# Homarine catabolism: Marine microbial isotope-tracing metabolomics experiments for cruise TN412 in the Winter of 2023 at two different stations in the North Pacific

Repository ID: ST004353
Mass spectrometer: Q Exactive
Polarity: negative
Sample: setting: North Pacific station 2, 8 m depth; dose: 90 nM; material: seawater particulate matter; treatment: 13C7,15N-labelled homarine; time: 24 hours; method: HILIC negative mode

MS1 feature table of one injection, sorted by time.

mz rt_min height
134.071 1.81 2.0e5
198.078 1.81 1.8e5
190.073 1.81 1.4e5
184.062 1.81 1.3e5
202.073 1.81 1.3e5
98.035 1.81 1.3e5
225.089 1.81 1.2e5
148.062 1.81 1.1e5
164.082 1.81 1.1e5
160.062 1.81 1.1e5
216.965 1.81 1.0e5
122.071 1.81 9.8e4
138.030 1.81 9.4e4
137.046 1.81 8.8e4
117.045 1.81 7.0e4
160.083 1.81 6.8e4
149.082 1.81 6.7e4
125.071 1.81 6.7e4
211.073 1.81 6.7e4
169.051 1.81 6.5e4
119.035 1.81 6.3e4
211.912 1.81 5.6e4
147.055 1.81 5.5e4
116.034 1.81 5.4e4
218.104 1.81 5.0e4
141.091 1.81 4.6e4
99.055 1.81 4.5e4
185.118 1.81 4.4e4
172.051 1.81 4.0e4
89.013 1.82 1.8e5
146.035 1.82 1.5e5
174.078 1.82 1.4e5
187.062 1.82 1.3e5
213.089 1.82 1.2e5
191.093 1.82 1.1e5
115.029 1.82 1.0e5
156.056 1.82 9.7e4
197.082 1.82 9.5e4
212.235 1.82 6.7e4
112.050 1.82 6.6e4
